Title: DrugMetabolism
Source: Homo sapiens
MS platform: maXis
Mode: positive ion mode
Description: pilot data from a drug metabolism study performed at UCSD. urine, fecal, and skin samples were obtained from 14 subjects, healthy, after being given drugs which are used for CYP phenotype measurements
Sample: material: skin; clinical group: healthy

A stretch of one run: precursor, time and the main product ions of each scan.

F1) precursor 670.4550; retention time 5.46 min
> 670.4545 100.0
> 667.4955 7.1
> 668.4884 5.7
> 667.7903 5.6
> 667.3995 4.0
> 365.1393 3.7
> 175.1292 2.4
> 668.1078 2.0
> 401.2082 1.7
> 186.1218 1.7
> 302.2083 1.6
> 187.1260 1.5
> 667.9684 1.5
> 173.1118 1.5
> 667.8965 1.4
> 371.2497 1.4
> 271.0743 1.4
> 375.2172 1.3
> 158.0964 1.3
> 163.0796 1.3
> 127.1176 1.2
> 409.3406 1.2

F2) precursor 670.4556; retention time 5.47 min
> 670.4557 100.0
> 667.5070 13.9
> 667.4484 10.8
> 667.7848 5.7
> 668.4986 4.9
> 365.1320 3.9
> 667.9720 3.8
> 659.9752 3.7
> 666.7452 3.5
> 668.4540 3.1
> 668.1134 3.0
> 145.1193 3.0
> 244.1719 2.4
> 424.3593 2.4
> 115.0714 2.3
> 667.1009 2.2
> 659.4579 1.9
> 447.2878 1.9
> 176.1168 1.9
> 667.7365 1.9
> 217.1083 1.8
> 440.9071 1.8

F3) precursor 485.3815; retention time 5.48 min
> 485.3810 100.0
> 483.3618 8.5
> 209.1121 3.4
> 199.1316 3.3
> 163.1096 2.4
> 167.1053 2.3
> 81.0671 2.3
> 483.2945 2.3
> 467.3710 2.2
> 98.0985 2.1
> 191.1024 1.5
> 482.3809 1.5
> 195.1209 1.4
> 238.1457 1.4
> 181.1156 1.3
> 465.7941 1.3
> 469.3051 1.3
> 409.3541 1.3
> 143.0624 1.2
> 147.0655 1.2
> 165.1352 1.2
> 227.1578 1.2

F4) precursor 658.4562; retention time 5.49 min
> 185.1144 100.0
> 115.0700 76.4
> 186.1201 64.6
> 214.1326 57.6
> 655.4760 57.3
> 175.1321 54.5
> 117.0878 53.8
> 81.0237 50.0
> 621.4251 49.7
> 156.0882 47.8
> 387.2420 42.3
> 215.1409 42.0
> 243.1583 35.7
> 447.2883 34.7
> 272.1767 33.7
> 137.1015 31.8
> 423.3628 30.2
> 655.9350 29.9
> 233.1746 29.6
> 101.0890 27.4
> 99.0756 26.7
> 389.2561 26.7

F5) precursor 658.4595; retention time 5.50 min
> 655.4343 100.0
> 185.1129 63.8
> 655.9292 62.6
> 244.1604 49.0
> 186.1203 48.1
> 214.1354 46.1
> 115.0725 42.5
> 656.4446 42.3
> 215.1440 35.6
> 273.1838 27.1
> 99.0747 26.0
> 117.0901 24.6
> 505.3437 23.9
> 243.1584 20.8
> 445.2721 19.7
> 157.1076 18.6
> 656.9360 18.3
> 503.3353 17.7
> 313.1956 17.0
> 503.3065 16.3
> 81.0282 14.8
> 175.1310 14.8

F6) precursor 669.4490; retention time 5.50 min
> 669.4463 100.0
> 667.4517 52.3
> 397.2227 38.6
> 667.5111 34.6
> 227.1264 34.4
> 483.3650 27.1
> 667.7841 22.7
> 415.2333 20.9
> 653.4623 17.1
> 667.0765 11.9
> 145.1198 9.8
> 654.4759 9.7
> 365.1366 9.6
> 171.0983 7.9
> 666.4498 7.9
> 484.3659 7.5
> 666.9561 6.8
> 413.2089 6.7
> 459.3210 6.4
> 413.2413 5.5
> 667.8367 5.2
> 416.2300 5.0

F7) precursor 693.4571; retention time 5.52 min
> 693.4543 100.0
> 691.4454 12.2
> 459.3257 6.7
> 505.3410 6.7
> 690.4916 4.9
> 689.5197 4.1
> 691.5434 3.5
> 437.2072 3.1
> 690.7764 3.0
> 483.3554 2.6
> 677.5095 2.3
> 261.1248 2.2
> 680.4713 2.0
> 423.3667 1.8
> 89.0547 1.6
> 215.1425 1.6
> 285.0201 1.6
> 691.3848 1.6
> 406.7383 1.5
> 412.2253 1.5
> 175.1445 1.5
> 271.1956 1.5

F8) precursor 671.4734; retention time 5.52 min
> 669.4462 100.0
> 227.1283 97.8
> 415.2354 83.8
> 483.3711 81.2
> 669.9481 67.1
> 653.4583 59.5
> 397.2196 52.4
> 671.4681 44.8
> 667.7802 28.4
> 459.3207 26.4
> 228.1257 23.2
> 654.4622 22.3
> 484.3698 22.1
> 416.2357 21.6
> 669.5145 19.5
> 398.2271 18.8
> 668.5009 18.0
> 668.1278 17.3
> 668.4452 16.7
> 245.1412 16.2
> 668.9265 13.9
> 413.2123 13.6

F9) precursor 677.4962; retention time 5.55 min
> 365.1351 100.0
> 337.1064 48.3
> 175.1299 47.5
> 233.1734 38.1
> 117.0867 35.7
> 137.1036 23.4
> 366.1383 22.6
> 204.1513 17.7
> 108.0794 14.4
> 675.4705 13.7
> 338.1088 11.9
> 166.1239 11.6
> 115.0694 11.5
> 349.2517 9.8
> 99.0725 9.5
> 674.4982 9.1
> 157.1192 8.9
> 224.1698 8.3
> 262.1904 6.8
> 146.1072 6.5
> 176.1334 6.5
> 674.4414 6.5

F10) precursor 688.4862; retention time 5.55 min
> 186.1207 100.0
> 117.0865 94.0
> 244.1608 77.6
> 175.1304 76.0
> 215.1424 76.0
> 157.0999 47.0
> 685.4689 46.4
> 447.2997 45.4
> 505.3348 42.9
> 273.1831 42.3
> 115.0703 41.7
> 686.4480 38.2
> 273.6938 37.9
> 99.0740 35.3
> 389.2513 35.3
> 679.4578 30.6
> 563.3760 29.7
> 688.4932 29.7
> 331.2190 29.3
> 331.7307 27.8
> 564.3812 27.8
> 621.4095 27.1

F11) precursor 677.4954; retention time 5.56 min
> 365.1355 100.0
> 175.1301 90.8
> 233.1720 88.3
> 117.0860 79.3
> 204.1526 68.3
> 337.1033 54.9
> 108.0813 54.4
> 291.2162 44.1
> 137.1029 43.7
> 115.0712 29.1
> 166.1240 28.2
> 157.1200 26.4
> 366.1362 21.3
> 675.4221 20.0
> 87.0369 19.9
> 338.1048 15.6
> 367.2682 15.2
> 176.1343 14.7
> 262.1970 13.0
> 349.2564 12.5
> 99.0739 12.4
> 159.1303 12.3

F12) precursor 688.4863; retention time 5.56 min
> 686.4516 100.0
> 186.1215 93.7
> 117.0861 57.3
> 215.1440 49.5
> 686.9502 47.7
> 233.1714 41.7
> 244.1640 40.4
> 273.1851 33.9
> 389.2518 31.1
> 175.1306 30.3
> 157.0990 28.8
> 99.0743 27.6
> 115.0696 26.8
> 685.4744 23.4
> 679.4622 23.2
> 505.3365 22.5
> 81.0247 20.5
> 157.1177 20.0
> 447.2947 19.8
> 302.2041 16.9
> 621.4187 16.3
> 688.4841 15.8

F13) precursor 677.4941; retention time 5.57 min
> 175.1292 100.0
> 365.1345 98.4
> 233.1724 78.1
> 117.0859 71.7
> 108.0810 53.3
> 137.1026 52.3
> 291.2145 41.8
> 337.1035 39.4
> 166.1238 38.2
> 204.1526 37.7
> 262.1931 28.6
> 115.0706 26.7
> 99.0752 24.6
> 366.1424 17.4
> 101.0908 14.8
> 195.1495 14.0
> 157.1189 12.0
> 338.1039 11.6
> 87.0399 10.9
> 146.1081 10.8
> 367.2739 10.3
> 118.0880 10.2

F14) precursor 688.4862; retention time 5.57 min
> 686.4500 100.0
> 686.9515 84.0
> 186.1206 19.7
> 117.0858 16.3
> 215.1424 11.9
> 273.1880 11.2
> 244.1642 10.3
> 157.1006 10.0
> 175.1281 9.3
> 447.2925 8.9
> 505.3348 7.3
> 99.0735 6.1
> 206.1397 6.1
> 233.1718 6.0
> 157.1191 5.9
> 81.0250 5.8
> 621.4184 5.5
> 389.2564 5.3
> 115.0707 5.1
> 680.4657 5.0
> 563.3739 4.8
> 445.2748 4.4

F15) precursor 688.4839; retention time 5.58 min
> 686.4494 100.0
> 686.9510 80.6
> 186.1219 27.5
> 215.1431 20.4
> 244.1640 18.3
> 117.0862 14.3
> 175.1311 13.8
> 273.1839 11.0
> 157.0995 11.0
> 185.1140 10.5
> 99.0754 9.8
> 563.3765 7.6
> 233.1746 7.1
> 447.2946 6.9
> 81.0244 6.4
> 331.2237 6.4
> 389.2495 6.1
> 302.2072 5.9
> 115.0704 5.6
> 157.1171 5.2
> 214.1359 4.7
> 206.1376 4.6

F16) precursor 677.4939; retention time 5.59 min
> 365.1363 100.0
> 175.1299 89.8
> 204.1518 70.7
> 108.0813 53.4
> 233.1727 51.8
> 137.1023 51.5
> 166.1241 48.5
> 117.0860 47.1
> 262.1952 40.0
> 337.1035 37.4
> 115.0708 36.9
> 366.1386 21.8
> 195.1482 21.0
> 87.0362 18.1
> 99.0751 17.8
> 291.2163 15.3
> 157.1173 13.6
> 483.3528 12.4
> 425.3136 11.7
> 338.1104 10.3
> 101.0903 9.8
> 675.4567 9.0

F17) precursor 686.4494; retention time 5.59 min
> 686.4510 100.0
> 186.1216 25.7
> 185.1138 21.9
> 244.1646 21.8
> 215.1423 21.6
> 117.0860 19.5
> 273.1862 18.7
> 175.1307 16.4
> 389.2497 15.1
> 157.0995 13.6
> 505.3365 9.3
> 447.2960 8.7
> 157.1179 8.6
> 214.1363 8.2
> 233.1719 8.1
> 115.0692 7.7
> 683.9754 7.6
> 679.4562 7.6
> 684.4756 7.6
> 133.0805 7.1
> 156.0905 6.9
> 243.1574 6.8

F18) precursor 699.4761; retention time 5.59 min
> 699.4753 100.0
> 697.5042 4.2
> 186.1148 2.2
> 696.5083 2.0
> 265.1673 2.0
> 688.4816 1.8
> 695.9500 1.5
> 313.1958 1.5
> 680.4673 1.5
> 117.0864 1.4
> 331.2226 1.3
> 233.1694 1.3
> 313.0163 1.2
> 424.3626 1.2
> 447.3072 1.2
> 244.1628 1.2
> 79.0579 1.1
> 401.2310 1.1
> 439.2490 1.0
> 679.4256 1.0
> 175.1266 1.0
> 315.2458 1.0

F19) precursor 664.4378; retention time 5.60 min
> 664.4374 100.0
> 661.9585 9.0
> 662.4498 9.0
> 144.0713 5.0
> 661.4603 4.8
> 175.1315 2.5
> 177.1138 2.3
> 661.5041 2.2
> 124.0755 2.0
> 155.0977 2.0
> 89.0542 1.6
> 527.2872 1.6
> 365.1294 1.6
> 133.0821 1.5
> 210.1094 1.5
> 253.2836 1.4
> 99.1122 1.3
> 474.2819 1.3
> 551.3213 1.3
> 639.6860 1.3
> 233.1804 1.3
> 276.1558 1.3

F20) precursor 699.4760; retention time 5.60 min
> 699.4769 100.0
> 696.5021 4.2
> 697.4651 4.1
> 697.5202 3.7
> 696.9965 2.3
> 688.9728 2.0
> 503.3198 1.9
> 87.0385 1.8
> 505.3543 1.8
> 696.4574 1.7
> 697.5753 1.7
> 205.1890 1.6
> 233.1862 1.4
> 618.4281 1.3
> 256.1234 1.3
> 273.1844 1.3
> 421.3521 1.2
> 313.2732 1.2
> 154.0910 1.1
> 673.0433 1.1
> 99.0764 1.1
> 186.1090 1.0

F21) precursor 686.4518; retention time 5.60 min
> 686.4485 100.0
> 186.1213 43.3
> 244.1652 39.6
> 117.0872 39.2
> 115.0716 29.1
> 185.1136 26.9
> 447.2948 26.9
> 215.1417 25.5
> 175.1308 22.8
> 621.4212 20.8
> 214.1368 20.7
> 156.0914 19.8
> 684.4483 19.6
> 273.1861 19.3
> 684.9480 19.0
> 505.3359 18.2
> 157.1000 17.7
> 233.1740 16.5
> 302.2104 15.5
> 389.2497 14.0
> 157.1174 13.1
> 302.7078 12.5

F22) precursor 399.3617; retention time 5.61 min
> 399.3659 100.0
> 381.3519 62.5
> 397.3491 34.8
> 159.1148 17.6
> 173.1333 14.7
> 177.1228 13.2
> 161.1293 12.3
> 109.0987 11.9
> 121.0971 11.7
> 147.1089 11.5
> 271.2370 11.5
> 215.1751 10.8
> 163.0724 10.4
> 95.0447 10.0
> 115.0476 10.0
> 213.1574 9.6
> 383.3636 9.6
> 145.0968 9.1
> 95.0796 8.9
> 382.3570 8.9
> 282.2787 8.7
> 384.3353 8.7

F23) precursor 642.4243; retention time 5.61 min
> 642.4243 100.0
> 175.1295 8.5
> 117.0874 4.7
> 639.9460 4.4
> 325.1953 4.0
> 337.1036 3.9
> 108.0805 3.8
> 640.4479 3.8
> 640.9127 3.6
> 89.0538 2.5
> 155.0948 2.3
> 101.0534 2.2
> 639.5008 2.2
> 87.0377 2.2
> 233.1698 1.9
> 133.0805 1.9
> 227.1226 1.8
> 124.0782 1.8
> 411.3462 1.6
> 293.2103 1.5
> 631.4409 1.5
> 639.4382 1.5

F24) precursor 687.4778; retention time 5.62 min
> 684.9567 100.0
> 684.4515 93.5
> 115.0700 78.8
> 214.1344 78.8
> 186.1212 67.1
> 244.1661 59.8
> 117.0865 57.9
> 215.1425 57.2
> 685.4578 57.2
> 273.1862 52.2
> 185.1154 51.6
> 175.1293 46.1
> 447.2943 37.9
> 233.1726 37.1
> 389.2466 32.7
> 156.0918 31.2
> 157.0963 29.1
> 302.2072 24.7
> 445.2760 23.7
> 243.1544 22.0
> 679.4766 20.3
> 621.4152 20.1

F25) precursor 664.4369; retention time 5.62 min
> 664.4357 100.0
> 108.0813 17.9
> 662.4307 15.0
> 87.0358 12.5
> 661.4560 11.0
> 175.1303 8.9
> 117.0864 8.1
> 661.9536 7.0
> 166.1231 5.7
> 261.1699 5.0
> 195.1434 4.8
> 233.1737 4.4
> 653.9543 4.4
> 204.1531 3.9
> 157.1180 3.7
> 244.1952 3.7
> 365.1252 3.7
> 203.1271 3.6
> 290.1695 3.6
> 541.4090 3.5
> 662.3740 3.3
> 137.1036 3.1

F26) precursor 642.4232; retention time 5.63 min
> 642.4254 100.0
> 175.1290 18.0
> 639.4674 11.2
> 325.1927 11.0
> 639.4297 11.0
> 137.1012 10.9
> 640.4300 10.0
> 337.1089 7.6
> 439.3733 6.8
> 166.1214 6.3
> 483.3565 6.2
> 136.9995 5.5
> 559.4349 5.4
> 115.0692 5.2
> 289.1794 5.2
> 640.3928 5.2
> 117.0816 5.1
> 325.0967 4.6
> 317.1767 4.4
> 177.1142 4.3
> 367.2666 4.3
> 391.3047 4.2

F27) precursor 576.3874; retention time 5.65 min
> 576.3845 100.0
> 337.1047 7.1
> 573.4078 5.9
> 574.3976 4.4
> 199.1237 3.4
> 263.2345 3.4
> 299.2551 3.4
> 261.1118 3.4
> 562.4881 3.4
> 365.1357 3.2
> 166.1251 2.9
> 561.4893 2.7
> 188.1030 2.7
> 281.2468 2.5
> 450.2685 2.2
> 155.0947 2.2
> 279.2289 2.1
> 410.3447 2.1
> 565.4095 2.1
> 111.1089 2.0
> 557.4497 1.9
> 175.1386 1.8

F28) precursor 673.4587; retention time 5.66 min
> 671.5017 100.0
> 200.1171 83.2
> 671.4647 78.8
> 117.0885 52.2
> 229.1423 49.6
> 87.0378 45.1
> 365.1338 35.4
> 233.1741 32.2
> 258.1619 30.4
> 417.2432 21.5
> 670.4466 21.2
> 175.1314 19.5
> 331.2030 17.7
> 337.1049 17.7
> 291.2175 17.4
> 157.1164 15.6
> 229.1167 15.6
> 475.2832 15.6
> 261.1753 15.0
> 563.3755 14.5
> 166.1278 14.2
> 505.3163 14.2

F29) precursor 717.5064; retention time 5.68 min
> 186.1217 100.0
> 244.1669 90.9
> 273.1847 86.6
> 175.1299 82.2
> 157.0999 79.6
> 117.0861 76.5
> 215.1429 75.1
> 715.4996 70.7
> 389.2521 68.1
> 505.3343 65.2
> 99.0749 52.6
> 447.2954 49.8
> 157.1188 48.6
> 621.4183 41.1
> 302.2058 38.3
> 563.3760 36.4
> 101.0897 35.4
> 717.4977 34.7
> 331.2192 34.0
> 302.7088 32.4
> 325.1979 32.2
> 81.0245 26.0

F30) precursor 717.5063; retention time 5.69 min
> 186.1215 100.0
> 117.0863 97.8
> 244.1661 87.5
> 215.1439 77.1
> 447.2883 70.5
> 175.1297 59.2
> 389.2508 58.1
> 505.3376 56.0
> 157.1007 54.1
> 233.1721 48.4
> 302.2049 47.4
> 273.1839 47.1
> 715.5406 39.9
> 715.4932 39.0
> 563.3731 36.3
> 679.4523 32.2
> 331.2257 31.3
> 621.4162 31.3
> 81.0255 30.3
> 185.1126 26.9
> 115.0706 25.0
> 390.2481 24.4

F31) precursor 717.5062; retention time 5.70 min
> 186.1206 100.0
> 244.1633 77.6
> 175.1313 53.0
> 273.1863 51.9
> 215.1442 48.3
> 117.0870 45.4
> 389.2521 44.7
> 621.4129 43.0
> 302.2051 40.5
> 505.3341 36.7
> 157.1010 35.1
> 715.5207 34.2
> 157.1173 32.6
> 563.3760 32.1
> 99.0744 30.3
> 233.1741 30.3
> 679.4630 27.2
> 185.1120 22.2
> 447.2992 22.2
> 331.2122 20.5
> 313.2001 17.0
> 81.0239 16.2

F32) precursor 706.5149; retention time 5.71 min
> 175.1294 100.0
> 233.1736 78.6
> 117.0858 73.4
> 108.0801 72.3
> 137.1028 59.4
> 702.9557 52.5
> 166.1243 42.2
> 204.1512 40.5
> 365.1346 37.5
> 291.2168 37.4
> 262.1968 33.9
> 115.0703 26.0
> 703.4596 21.1
> 157.1197 20.7
> 99.0756 19.7
> 195.1435 17.9
> 101.0926 16.5
> 367.2675 13.8
> 483.3545 12.8
> 425.3072 12.7
> 309.2253 12.4
> 291.7151 11.1

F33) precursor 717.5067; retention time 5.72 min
> 186.1217 100.0
> 215.1423 80.7
> 273.1853 62.2
> 175.1308 52.4
> 117.0869 43.8
> 244.1647 43.8
> 157.1004 38.5
> 233.1716 37.3
> 505.3365 35.0
> 302.2075 33.9
> 447.2939 32.2
> 389.2513 31.7
> 621.4191 30.5
> 563.3771 27.2
> 99.0751 26.5
> 115.0706 21.1
> 185.1135 21.1
> 81.0246 19.5
> 331.2188 18.1
> 679.4592 18.1
> 445.2803 16.8
> 715.5342 16.5

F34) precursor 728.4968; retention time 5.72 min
> 728.4968 100.0
> 724.9702 5.0
> 215.1448 4.3
> 726.0112 4.1
> 724.4605 3.5
> 726.5242 3.4
> 725.4738 3.4
> 186.1225 3.2
> 621.4150 3.0
> 175.1298 2.9
> 725.5312 2.6
> 563.3804 2.2
> 214.1367 1.8
> 337.1064 1.8
> 117.0846 1.7
> 195.1440 1.7
> 108.0821 1.6
> 505.3337 1.5
> 233.1716 1.5
> 244.1625 1.4
> 115.0708 1.4
> 415.3576 1.3

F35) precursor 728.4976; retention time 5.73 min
> 728.4987 100.0
> 725.4783 4.6
> 724.9626 4.2
> 726.5244 3.7
> 175.1287 3.5
> 726.0214 3.1
> 447.2895 2.6
> 117.0847 2.5
> 725.5660 2.1
> 725.9645 2.1
> 415.3648 1.9
> 337.1035 1.9
> 621.4149 1.8
> 398.2814 1.7
> 360.2443 1.3
> 195.8021 1.2
> 273.1877 1.2
> 108.0780 1.2
> 233.1727 1.2
> 353.2509 1.1
> 262.1942 1.1
> 563.3787 1.1

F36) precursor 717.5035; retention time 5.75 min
> 713.9742 100.0
> 117.0860 77.2
> 186.1218 68.6
> 215.1425 63.2
> 273.1857 58.2
> 244.1650 53.0
> 175.1296 45.8
> 214.1360 41.2
> 714.4786 39.3
> 115.0695 38.8
> 302.2084 36.6
> 157.0980 35.3
> 447.2948 35.2
> 185.1134 35.0
> 389.2480 34.5
> 233.1711 33.1
> 621.4155 30.2
> 713.4736 27.2
> 715.4844 26.1
> 715.5358 26.1
> 157.1188 24.5
> 445.2809 23.4

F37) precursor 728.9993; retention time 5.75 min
> 728.9999 100.0
> 727.4888 65.8
> 117.0839 8.4
> 726.5563 7.4
> 186.1199 5.6
> 679.4650 5.3
> 215.1437 5.0
> 273.1887 4.9
> 87.0371 4.7
> 233.1709 4.4
> 725.5179 4.2
> 726.5010 4.2
> 726.9907 4.2
> 244.1630 3.5
> 81.0246 3.5
> 563.3745 3.4
> 108.0801 3.3
> 337.1041 3.3
> 505.3347 3.1
> 215.1715 2.7
> 447.2973 2.6
> 726.0164 2.6

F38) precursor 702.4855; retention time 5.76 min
> 175.1291 100.0
> 233.1710 74.9
> 87.0369 65.8
> 117.0857 59.6
> 365.1370 54.3
> 200.1171 46.0
> 229.1412 42.5
> 108.0807 37.8
> 115.0704 37.2
> 699.5351 36.6
> 258.1624 32.7
> 699.4874 28.0
> 287.1866 26.5
> 316.2050 24.5
> 157.1167 24.2
> 166.1249 23.6
> 137.1038 23.0
> 81.0252 21.2
> 700.5292 21.2
> 262.1919 20.9
> 367.2704 20.3
> 101.0921 19.8

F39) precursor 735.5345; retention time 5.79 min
> 733.5447 100.0
> 175.1297 30.7
> 117.0864 29.6
> 233.1710 28.0
> 337.1016 26.5
> 204.1510 21.7
> 108.0802 10.7
> 732.5231 9.5
> 291.2158 9.3
> 262.2018 8.1
> 467.3116 6.0
> 137.1037 5.9
> 731.4715 5.2
> 289.2038 5.1
> 157.1138 4.9
> 177.1106 4.6
> 145.1154 4.5
> 380.2452 4.3
> 325.2153 4.3
> 166.1237 4.2
> 467.8168 4.2
> 115.0708 4.1

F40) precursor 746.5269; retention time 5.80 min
> 186.1202 100.0
> 244.1638 68.8
> 743.5656 66.0
> 215.1434 65.7
> 117.0872 64.6
> 273.1838 61.5
> 175.1292 52.1
> 302.2054 47.5
> 744.8423 45.8
> 447.2932 44.3
> 563.3765 40.5
> 389.2542 38.3
> 621.4261 37.7
> 746.5340 37.7
> 744.5617 36.6
> 233.1660 35.5
> 185.1142 31.7
> 505.3347 30.6
> 81.0227 26.8
> 331.2161 25.7
> 206.1330 24.4
> 737.5032 21.4

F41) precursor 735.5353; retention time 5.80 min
> 733.5435 100.0
> 117.0867 71.1
> 233.1729 60.0
> 175.1295 51.6
> 108.0800 39.8
> 291.2130 35.8
> 204.1508 27.9
> 735.5412 27.6
> 137.1030 27.2
> 166.1222 24.4
> 262.1917 23.9
> 157.1183 20.0
> 115.0707 19.0
> 195.1489 16.8
> 367.2716 16.6
> 320.2361 13.5
> 283.2703 13.4
> 99.0732 13.2
> 87.0378 12.4
> 337.1130 12.1
> 118.0880 11.3
> 349.2599 10.6

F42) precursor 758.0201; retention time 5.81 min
> 758.0211 100.0
> 755.5622 18.4
> 175.1296 13.9
> 117.0871 13.9
> 108.0817 6.6
> 87.0375 5.6
> 166.1248 5.5
> 754.4801 5.2
> 115.0726 4.6
> 244.1632 4.5
> 233.1708 4.3
> 755.0374 3.7
> 445.2244 3.6
> 505.3185 3.6
> 331.2083 3.5
> 331.7325 3.2
> 679.4596 3.2
> 321.1255 3.1
> 737.4988 3.1
> 563.3719 3.0
> 754.5430 2.8
> 195.1425 2.7

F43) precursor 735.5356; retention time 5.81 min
> 233.1723 100.0
> 117.0866 81.2
> 175.1305 73.9
> 137.1031 54.4
> 166.1239 50.1
> 108.0824 49.8
> 204.1507 48.6
> 291.2155 45.5
> 262.1950 34.5
> 115.0691 33.6
> 195.1457 31.0
> 99.0748 23.1
> 733.5462 21.3
> 367.2711 20.7
> 349.2549 19.7
> 425.3118 17.3
> 483.3488 15.4
> 337.1039 15.2
> 157.1195 14.8
> 320.2374 14.3
> 159.1372 13.3
> 87.0396 12.7

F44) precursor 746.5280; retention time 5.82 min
> 273.1871 100.0
> 215.1425 88.3
> 186.1219 86.6
> 117.0857 80.2
> 744.8449 78.3
> 244.1663 69.7
> 175.1284 61.5
> 233.1733 60.8
> 447.2899 59.8
> 563.3715 56.4
> 505.3449 51.4
> 389.2551 50.3
> 157.1007 45.8
> 679.4554 45.3
> 302.2114 36.1
> 99.0739 33.4
> 81.0232 31.7
> 621.4193 31.7
> 302.7082 29.0
> 503.3147 28.3
> 743.5579 26.3
> 185.1135 24.2

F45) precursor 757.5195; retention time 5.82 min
> 757.5176 100.0
> 175.1315 7.6
> 137.1036 5.4
> 117.0866 5.4
> 755.5370 5.3
> 755.0343 3.5
> 233.1734 2.9
> 108.0804 2.6
> 563.3730 2.0
> 99.0741 1.9
> 737.4988 1.8
> 166.1255 1.8
> 293.2172 1.6
> 387.2340 1.5
> 445.2324 1.5
> 447.2950 1.5
> 754.4871 1.4
> 755.6406 1.4
> 157.1150 1.4
> 679.4559 1.4
> 349.2630 1.3
> 177.1133 1.2

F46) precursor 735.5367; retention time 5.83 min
> 175.1304 100.0
> 233.1740 95.3
> 117.0861 86.3
> 137.1031 62.3
> 108.0812 59.7
> 262.1935 59.3
> 204.1514 52.7
> 166.1254 36.7
> 291.2156 33.5
> 99.0759 31.1
> 195.1449 27.4
> 115.0703 27.0
> 349.2578 19.6
> 157.1196 19.5
> 101.0903 19.1
> 425.3145 17.6
> 291.7186 13.6
> 320.2367 12.8
> 87.0378 12.4
> 234.1771 12.3
> 159.1367 11.4
> 367.2682 11.2

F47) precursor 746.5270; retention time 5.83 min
> 244.1646 100.0
> 215.1443 87.7
> 273.1863 76.3
> 186.1222 70.8
> 175.1292 66.9
> 302.2061 64.0
> 447.2920 62.6
> 117.0859 62.0
> 505.3351 52.0
> 389.2470 50.4
> 157.1009 46.8
> 563.3746 35.7
> 744.8459 33.2
> 233.1745 32.7
> 157.1194 31.8
> 737.5046 30.2
> 81.0240 29.8
> 679.4597 28.1
> 331.2314 28.1
> 621.4207 27.2
> 185.1138 26.0
> 101.0912 23.2

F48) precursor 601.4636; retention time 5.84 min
> 601.4682 100.0
> 424.3663 34.1
> 423.3615 13.1
> 599.4581 8.8
> 425.3846 5.0
> 598.4684 4.0
> 354.2945 3.8
> 365.1339 3.8
> 205.1919 3.4
> 427.3583 3.2
> 366.1527 3.0
> 425.6512 3.0
> 425.3466 2.9
> 496.3205 2.9
> 306.1979 2.8
> 598.4041 2.8
> 176.1352 2.8
> 309.1957 2.8
> 103.0700 2.7
> 254.1572 2.7
> 285.1298 2.7
> 315.1049 2.7

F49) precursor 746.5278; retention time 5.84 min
> 186.1212 100.0
> 215.1429 87.9
> 244.1642 69.1
> 273.1854 65.4
> 117.0865 59.7
> 175.1303 45.0
> 389.2541 36.6
> 302.2049 35.9
> 115.0699 34.9
> 447.2928 34.3
> 331.2280 33.6
> 505.3353 32.6
> 233.1720 31.3
> 99.0749 30.5
> 185.1129 29.0
> 157.1000 28.6
> 744.8414 24.9
> 621.4183 24.7
> 563.3802 24.3
> 679.4604 24.1
> 101.0909 24.1
> 157.1174 23.9

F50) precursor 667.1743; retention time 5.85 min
> 359.0279 100.0
> 429.0899 90.3
> 430.0899 68.1
> 175.1295 37.7
> 108.0805 34.8
> 665.4344 33.6
> 115.0693 33.0
> 355.0715 31.6
> 663.4810 30.1
> 299.0586 29.2
> 665.4857 29.0
> 365.1326 26.6
> 664.4611 24.6
> 117.0849 24.0
> 361.0256 23.7
> 225.0396 22.2
> 360.0271 21.6
> 167.0521 21.1
> 99.0738 19.9
> 285.0045 19.6
> 431.0929 19.0
> 341.0163 18.4

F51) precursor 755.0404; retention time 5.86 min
> 337.1046 100.0
> 753.4780 65.9
> 302.2068 59.7
> 447.2903 34.9
> 360.2530 31.8
> 751.5000 31.0
> 737.4992 29.8
> 563.3715 27.1
> 273.1851 26.0
> 448.2936 23.3
> 108.0777 22.5
> 302.7030 22.5
> 157.1194 21.3
> 751.9687 21.3
> 752.5236 20.5
> 117.0879 20.2
> 157.1020 20.2
> 621.4161 19.8
> 752.4745 19.8
> 272.1734 19.0
> 215.1424 18.2
> 445.2201 18.2

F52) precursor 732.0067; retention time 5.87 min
> 175.1290 100.0
> 233.1741 99.0
> 108.0805 91.6
> 117.0861 89.8
> 137.1028 58.1
> 166.1234 50.8
> 157.1203 50.5
> 204.1525 41.6
> 115.0712 33.6
> 99.0759 33.0
> 291.2162 32.8
> 101.0903 26.1
> 200.1186 24.0
> 87.0375 23.8
> 729.5060 21.8
> 195.1451 21.5
> 262.1898 21.1
> 425.3081 16.3
> 679.4503 15.9
> 320.2366 15.2
> 729.5443 15.0
> 229.1422 14.3

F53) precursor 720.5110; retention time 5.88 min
> 117.0853 100.0
> 175.1323 91.7
> 137.1028 46.7
> 87.0370 36.9
> 717.5471 34.2
> 233.1732 31.2
> 108.0814 30.8
> 115.0684 28.7
> 291.2171 20.0
> 262.1994 19.5
> 166.1212 19.3
> 349.2544 18.7
> 99.0737 17.2
> 204.1536 17.0
> 101.0867 15.7
> 215.1627 14.9
> 717.4957 14.2
> 718.5557 13.4
> 717.4606 13.0
> 157.1197 12.3
> 176.1328 12.1
> 407.2972 11.5

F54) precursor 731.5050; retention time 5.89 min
> 175.1315 100.0
> 233.1732 95.1
> 117.0863 93.2
> 204.1523 83.9
> 137.1028 83.6
> 87.0384 62.4
> 99.0758 60.3
> 166.1248 49.0
> 262.1925 45.2
> 291.2151 43.7
> 648.4773 43.1
> 195.1438 42.9
> 108.0810 42.0
> 157.1174 41.8
> 115.0698 39.3
> 728.5728 34.4
> 81.0242 31.0
> 101.0896 28.2
> 200.1191 26.1
> 727.5749 25.3
> 647.4708 24.8
> 367.2669 22.5

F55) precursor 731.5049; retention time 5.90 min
> 117.0865 100.0
> 175.1297 88.7
> 233.1731 58.1
> 108.0805 55.2
> 166.1250 51.7
> 87.0378 49.9
> 157.1196 47.2
> 137.1033 43.8
> 99.0758 42.0
> 115.0700 41.4
> 229.1441 29.5
> 729.5369 25.9
> 291.2175 25.8
> 101.0901 25.5
> 195.1493 24.5
> 648.4720 23.9
> 186.1235 22.1
> 258.1638 21.1
> 244.1646 21.0
> 200.1207 20.6
> 262.1873 18.9
> 159.1326 15.6

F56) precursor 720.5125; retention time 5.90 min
> 175.1289 100.0
> 117.0871 99.1
> 233.1727 85.0
> 87.0371 61.3
> 166.1285 45.7
> 157.1169 35.0
> 717.5449 30.1
> 234.1738 28.5
> 108.0787 26.4
> 367.2658 24.5
> 291.2157 23.9
> 101.0918 22.7
> 349.2553 22.4
> 411.3660 22.4
> 262.1911 21.2
> 99.0714 20.6
> 717.4747 20.6
> 195.1452 20.3
> 717.5082 19.6
> 159.1378 17.8
> 718.4938 17.8
> 137.1018 16.0

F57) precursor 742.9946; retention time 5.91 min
> 742.9966 100.0
> 429.3730 35.8
> 739.5660 29.2
> 185.1134 16.8
> 243.1569 16.8
> 215.1480 15.9
> 389.2518 15.1
> 115.0709 14.8
> 233.1773 14.3
> 563.3838 14.1
> 647.4718 13.6
> 244.1644 12.9
> 561.3629 12.1
> 741.4850 12.1
> 430.3750 11.9
> 272.1759 11.4
> 175.1320 11.3
> 737.5044 11.2
> 740.5429 10.9
> 157.1187 10.6
> 186.1196 10.3
> 447.2958 10.2

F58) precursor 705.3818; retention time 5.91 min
> 705.3860 100.0
> 365.1365 79.9
> 366.1372 34.4
> 703.5012 11.6
> 703.4722 9.6
> 625.4852 9.2
> 411.3634 8.6
> 702.5176 7.9
> 702.4569 6.8
> 701.5240 6.7
> 175.1276 6.1
> 325.2784 5.6
> 407.3154 5.3
> 585.4456 5.1
> 429.3696 4.8
> 484.1121 4.8
> 170.0932 4.2
> 299.2867 4.2
> 320.2458 4.1
> 367.1402 3.9
> 702.9222 3.8
> 684.4811 3.7

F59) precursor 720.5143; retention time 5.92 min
> 117.0857 100.0
> 175.1291 79.8
> 87.0370 58.0
> 233.1703 55.5
> 108.0803 46.7
> 99.0760 35.4
> 137.1007 30.9
> 204.1544 30.7
> 407.2973 27.6
> 101.0927 27.3
> 166.1239 27.3
> 292.2200 27.1
> 718.5545 27.1
> 717.5460 23.8
> 157.1177 20.2
> 291.2166 19.3
> 411.3576 17.1
> 176.1359 15.5
> 115.0723 15.2
> 657.4673 15.2
> 425.3134 14.6
> 717.4670 14.6

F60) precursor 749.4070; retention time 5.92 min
> 749.4084 100.0
> 186.1214 34.4
> 244.1660 25.0
> 215.1422 21.8
> 389.2524 18.5
> 115.0709 18.2
> 273.1877 14.3
> 621.4202 14.3
> 679.4614 13.3
> 745.5383 12.8
> 117.0855 12.4
> 101.0929 10.7
> 175.1273 10.5
> 331.2251 10.3
> 746.5081 9.6
> 447.3011 9.5
> 563.3745 9.3
> 337.1037 9.2
> 745.8380 8.8
> 233.1718 7.7
> 680.4621 7.7
> 137.1038 7.1
